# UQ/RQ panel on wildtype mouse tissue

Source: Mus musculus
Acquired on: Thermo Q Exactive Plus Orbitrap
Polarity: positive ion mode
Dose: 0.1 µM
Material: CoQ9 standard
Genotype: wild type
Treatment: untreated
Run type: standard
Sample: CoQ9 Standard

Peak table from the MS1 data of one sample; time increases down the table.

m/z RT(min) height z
814.6 7.77 1.3e4 -
662.7 7.77 1.2e4 -
641.6 7.77 1.2e4 -
633.6 7.77 8.7e3 -
610.6 7.78 2.3e4 -
628.5 7.78 2.3e4 -
629.5 7.78 1.8e4 -
698.8 7.78 1.3e4 -
659.5 7.78 1.3e4 -
769.6 7.78 1.2e4 -
854.6 7.78 1.0e4 -
757.6 7.78 9.4e3 -
696.6 7.79 3.3e4 -
638.6 7.79 2.7e4 -
610.2 7.79 1.1e4 -
703.5 7.80 2.6e4 -
632.6 7.81 2.3e4 -
601.5 7.81 1.3e4 -
890.8 7.81 1.0e4 -
618.6 7.81 8.5e3 -
668.6 7.82 4.1e4 -
771.6 7.82 1.1e4 -
656.5 7.82 9.8e3 -
817.5 7.82 8.3e3 -
696.6 7.84 3.0e4 1
780.6 7.84 8.7e3 -
688.5 7.85 1.8e4 -
790.6 7.85 9.5e3 -
662.7 7.85 9.4e3 1
614.8 7.87 1.5e4 -
888.8 7.87 1.3e4 -
682.8 7.87 1.1e4 -
642.5 7.88 1.4e4 -
815.6 7.88 1.2e4 -
610.2 7.88 1.2e4 -
648.7 7.88 8.9e3 -
822.6 7.88 8.3e3 -
700.5 7.89 9.8e3 -
773.6 7.90 1.8e4 -
771.6 7.90 1.2e4 -
962.7 7.90 1.0e4 -
757.6 7.90 8.8e3 -
657.5 7.91 1.5e4 -
659.5 7.92 1.2e4 -
631.6 7.93 1.2e4 -
825.6 7.94 1.9e4 -
646.8 7.94 1.7e4 -
798.6 7.94 8.8e3 -
613.6 7.96 2.8e4 -
697.7 7.96 1.7e4 -
619.5 7.97 1.3e4 -
639.6 7.97 1.3e4 -
731.5 7.97 1.1e4 -
764.6 7.97 8.8e3 -
829.6 7.98 1.1e4 -
641.6 7.98 8.4e3 -
668.6 8.00 4.1e4 -
857.7 8.01 2.5e4 -
605.4 8.01 1.8e4 -
888.7 8.01 1.5e4 -
698.8 8.01 1.3e4 -
662.7 8.01 1.3e4 -
682.8 8.01 1.2e4 -
714.7 8.01 1.2e4 -
659.5 8.01 1.2e4 -
970.7 8.01 1.2e4 -
803.6 8.01 1.1e4 -
833.5 8.01 1.0e4 -
656.5 8.01 1.0e4 -
960.7 8.01 1.0e4 -
850.7 8.01 9.7e3 -
875.6 8.01 9.0e3 -
807.6 8.01 8.7e3 -
628.5 8.01 2.2e4 -
906.8 8.01 1.2e4 -
717.5 8.01 9.9e3 -
638.6 8.01 2.4e4 -
642.5 8.01 1.5e4 1
601.5 8.01 1.2e4 -
862.7 8.01 8.9e3 -
641.6 8.01 1.2e4 -
659.5 8.02 1.1e4 -
684.4 8.02 8.2e3 -
700.6 8.02 8.1e3 -
829.6 8.02 1.0e4 -
657.5 8.02 1.6e4 -
877.7 8.02 1.3e4 -
857.7 8.03 2.2e4 -
662.7 8.03 1.1e4 -
643.5 8.03 9.7e3 -
639.6 8.03 1.0e4 -
641.6 8.03 9.2e3 -
656.5 8.03 8.9e3 -
628.5 8.04 2.3e4 -
843.7 8.04 1.4e4 -
757.6 8.04 1.2e4 -
689.5 8.04 1.1e4 -
681.5 8.04 3.2e4 -
787.6 8.04 2.3e4 -
943.7 8.04 2.2e4 -
738.5 8.04 8.7e3 -
857.7 8.04 1.9e4 -
780.6 8.04 1.0e4 -
638.6 8.04 2.7e4 -
610.6 8.04 2.4e4 -
833.6 8.04 1.2e4 -
852.7 8.04 8.8e3 -
757.6 8.05 1.2e4 -
877.7 8.05 9.8e3 -
703.5 8.05 9.4e3 -
777.6 8.05 1.2e4 -
661.5 8.05 1.2e4 -
643.5 8.06 8.8e3 -
659.5 8.06 1.3e4 -
782.7 8.06 1.1e4 -
850.7 8.07 1.1e4 -
641.5 8.07 1.0e4 -
696.6 8.07 2.6e4 -
610.6 8.07 2.4e4 -
829.6 8.07 1.2e4 -
613.6 8.07 3.3e4 -
857.7 8.07 2.6e4 -
646.8 8.07 1.4e4 -
900.7 8.07 1.1e4 -
659.5 8.07 1.1e4 -
757.5 8.08 9.2e3 -
649.4 8.08 2.2e4 -
661.5 8.08 1.3e4 -
641.6 8.08 1.2e4 -
662.7 8.08 1.3e4 -
701.5 8.08 8.4e3 -
638.6 8.09 2.2e4 1
738.5 8.09 9.2e3 -
611.6 8.09 1.1e4 -
698.8 8.09 1.1e4 -
628.5 8.09 2.6e4 -
618.6 8.09 1.1e4 -
829.6 8.09 1.1e4 -
643.5 8.09 8.9e3 -
613.6 8.09 2.5e4 -
773.6 8.09 1.9e4 -
888.8 8.09 1.4e4 -
771.6 8.09 1.4e4 -
843.7 8.09 1.3e4 -
641.6 8.09 1.1e4 -
714.7 8.09 1.1e4 -
817.5 8.09 8.2e3 -
696.7 8.10 2.9e4 -
659.5 8.10 1.2e4 -
781.6 8.10 1.2e4 -
633.6 8.10 1.1e4 -
877.7 8.10 1.1e4 -
770.6 8.10 1.1e4 -
756.6 8.10 8.4e3 -
638.6 8.10 2.8e4 -
613.6 8.10 2.4e4 -
697.7 8.10 1.8e4 -
657.5 8.10 1.5e4 -
975.8 8.10 9.6e3 -
618.6 8.10 9.3e3 1
610.6 8.11 2.5e4 -
642.5 8.11 1.6e4 -
791.6 8.11 1.1e4 -
662.7 8.11 1.1e4 -
689.5 8.11 1.1e4 -
641.6 8.11 1.0e4 -
782.7 8.11 1.0e4 -
971.7 8.11 9.9e3 -
692.5 8.11 8.8e3 -
779.6 8.11 8.2e3 -
659.5 8.11 1.5e4 -
633.5 8.11 1.3e4 -
771.6 8.11 1.2e4 -
639.6 8.12 1.3e4 -
829.6 8.12 1.2e4 -
757.6 8.12 1.2e4 -
857.7 8.12 2.6e4 -
628.5 8.12 2.4e4 -
641.4 8.12 2.2e4 -
630.8 8.12 2.2e4 -
646.8 8.12 1.6e4 -
682.8 8.12 1.0e4 1
833.5 8.12 1.0e4 1
822.6 8.12 9.3e3 -
766.7 8.12 1.7e4 -
675.5 8.12 1.6e4 -
689.5 8.12 1.1e4 -
618.6 8.12 9.5e3 -
662.7 8.12 1.2e4 1
771.6 8.12 9.6e3 -
888.7 8.13 1.4e4 -
656.5 8.13 8.5e3 -
629.5 8.13 1.8e4 -
645.5 8.13 1.6e4 -
619.6 8.13 9.6e3 -
743.6 8.13 9.5e3 -
646.8 8.13 1.5e4 1
657.5 8.13 1.5e4 -
853.7 8.13 9.4e3 -
862.7 8.14 8.4e3 -
773.6 8.14 1.9e4 -
844.7 8.14 8.7e3 -
696.7 8.14 2.7e4 1
899.7 8.14 2.4e4 -
659.5 8.14 1.4e4 -
714.7 8.14 1.0e4 -
877.7 8.14 9.9e3 -
790.6 8.14 9.7e3 -
968.7 8.14 9.7e3 -
826.6 8.14 8.5e3 -
771.6 8.15 1.3e4 -
944.7 8.15 1.7e4 -
829.6 8.15 1.6e4 -
955.7 8.15 1.4e4 -
642.5 8.15 1.4e4 1
698.8 8.15 1.3e4 -
975.8 8.15 1.2e4 -
817.5 8.15 1.1e4 -
970.7 8.15 8.6e3 -
700.6 8.15 8.5e3 -
798.6 8.15 8.3e3 -
696.6 8.15 2.9e4 1
618.6 8.15 8.6e3 -
857.7 8.16 2.3e4 -
843.7 8.16 1.6e4 -
840.7 8.16 1.5e4 -
657.5 8.16 1.5e4 -
659.5 8.16 1.4e4 -
610.2 8.16 1.0e4 -
628.5 8.16 2.2e4 -
641.6 8.16 1.4e4 -
754.5 8.16 8.7e3 -
610.6 8.17 2.2e4 -
729.4 8.17 1.1e4 -
696.6 8.17 3.0e4 1
771.6 8.17 1.1e4 -
700.5 8.17 1.0e4 -
638.6 8.17 2.4e4 -
662.7 8.18 1.1e4 -
698.8 8.18 9.8e3 -
696.6 8.18 3.0e4 1
642.5 8.18 1.5e4 1
780.6 8.18 1.1e4 -
659.5 8.18 8.7e3 -
628.5 8.18 2.4e4 -
672.5 8.18 2.0e4 -
743.5 8.19 9.2e3 -
857.7 8.19 1.9e4 -
639.6 8.19 1.1e4 -
698.7 8.19 1.0e4 -
696.6 8.20 2.9e4 -
682.8 8.20 1.3e4 -
714.7 8.20 1.2e4 -
771.6 8.20 1.0e4 -
610.6 8.20 2.3e4 -
659.5 8.20 1.3e4 -
639.6 8.20 1.1e4 -
757.6 8.21 1.1e4 -
833.6 8.21 8.3e3 1
661.5 8.21 1.4e4 -
629.5 8.21 1.9e4 -
659.5 8.21 1.2e4 -
852.7 8.21 8.3e3 -
970.7 8.21 8.2e3 -
840.7 8.22 1.1e4 -
834.7 8.22 8.4e3 -
619.6 8.22 1.2e4 -
857.7 8.22 2.2e4 -
815.6 8.22 1.3e4 -
697.6 8.22 1.2e4 -
684.4 8.22 1.0e4 -
643.5 8.22 9.3e3 -
657.5 8.22 1.6e4 -
656.5 8.22 1.0e4 -
689.5 8.22 9.9e3 -
817.6 8.22 9.4e3 -
804.6 8.23 8.3e3 -
844.7 8.23 1.1e4 -
845.6 8.23 9.6e3 -
700.5 8.23 8.6e3 -
900.7 8.24 1.2e4 -
803.6 8.24 1.2e4 -
682.8 8.24 1.2e4 -
877.7 8.24 1.1e4 -
874.8 8.24 9.7e3 1
873.7 8.24 8.3e3 -
668.6 8.24 3.5e4 -
696.6 8.24 2.7e4 1
630.8 8.24 2.0e4 -
714.7 8.24 1.4e4 1
698.8 8.24 1.1e4 -
662.7 8.24 1.1e4 -
601.5 8.24 1.1e4 -
971.7 8.24 9.3e3 1
648.8 8.24 8.9e3 -
632.8 8.24 8.6e3 -
779.6 8.24 8.2e3 -
769.6 8.24 1.2e4 -
943.7 8.25 2.4e4 -
829.6 8.25 1.5e4 -
661.5 8.25 1.0e4 -
968.7 8.25 9.1e3 -
848.6 8.25 8.9e3 -
888.7 8.25 1.3e4 -
758.6 8.25 9.8e3 -
860.7 8.25 8.9e3 -
610.6 8.25 2.4e4 -
638.6 8.25 2.3e4 1
773.6 8.25 1.9e4 -
843.7 8.25 1.5e4 -
771.6 8.25 1.2e4 1
627.5 8.25 1.0e4 -
846.6 8.25 9.5e3 -
970.7 8.25 8.7e3 -
853.7 8.25 8.7e3 -
946.7 8.25 1.1e4 -
949.3 8.26 2.3e4 -
661.5 8.26 9.9e3 -
888.7 8.26 1.2e4 -
613.6 8.27 2.9e4 -
773.6 8.27 1.6e4 -
646.8 8.27 1.5e4 -
697.6 8.27 1.3e4 -
757.6 8.27 1.3e4 -
797.6 8.27 1.2e4 1
730.7 8.27 1.0e4 -
779.6 8.27 8.6e3 -
662.7 8.27 1.2e4 -
833.4 8.27 1.1e4 -
874.8 8.27 9.2e3 -
960.7 8.27 8.9e3 -
643.5 8.27 8.6e3 -
929.2 8.27 3.9e4 1
948.3 8.27 2.6e4 -
912.2 8.27 9.3e3 -
620.5 8.27 4.2e4 -
696.6 8.27 3.1e4 1
628.5 8.27 2.3e4 -
950.3 8.27 2.2e4 1
783.6 8.27 1.6e4 -
975.7 8.27 1.1e4 -
830.6 8.27 1.0e4 -
682.8 8.27 1.0e4 1
771.6 8.27 9.6e3 -
964.7 8.27 9.2e3 -
973.7 8.27 8.7e3 -
666.8 8.28 1.8e4 -
656.5 8.28 1.0e4 -
668.6 8.28 3.5e4 -
610.6 8.28 2.4e4 -
605.4 8.28 1.7e4 -
934.9 8.28 1.1e4 -
610.2 8.28 1.1e4 -
757.5 8.28 1.0e4 -
657.5 8.28 1.6e4 -
698.8 8.28 1.0e4 -
807.6 8.28 8.9e3 -
620.4 8.29 4.3e4 -
605.5 8.29 1.8e4 -
772.6 8.29 9.7e3 -
826.6 8.29 9.6e3 -
668.6 8.29 4.0e4 -
613.6 8.29 2.7e4 -
911.3 8.29 2.2e4 -
773.6 8.29 1.7e4 -
661.5 8.29 1.4e4 -
803.6 8.29 1.2e4 -
749.5 8.29 1.0e4 -
659.5 8.29 1.6e4 -
618.6 8.29 8.9e3 -
646.8 8.29 1.5e4 -
697.6 8.29 1.3e4 -
843.7 8.29 1.2e4 -
641.6 8.29 9.8e3 -
638.6 8.30 2.4e4 -
828.6 8.30 8.8e3 -
704.5 8.30 1.0e4 -
758.6 8.30 1.0e4 -
794.6 8.30 9.4e3 -
698.8 8.30 9.1e3 -
815.6 8.30 1.2e4 -
962.7 8.30 8.9e3 -
771.6 8.31 9.8e3 -
682.8 8.31 8.9e3 1
857.7 8.31 1.8e4 -
931.2 8.31 1.3e4 1
833.6 8.31 9.4e3 -
714.7 8.31 1.0e4 -
784.6 8.31 1.0e4 -
610.2 8.31 9.4e3 -
684.4 8.31 8.5e3 -
668.6 8.31 3.6e4 -
696.6 8.31 2.6e4 -
628.5 8.31 2.3e4 -
610.6 8.31 2.0e4 1
744.6 8.31 1.1e4 -
656.5 8.31 9.0e3 -
756.6 8.31 8.9e3 -
639.6 8.32 1.3e4 -
678.5 8.32 3.5e4 -
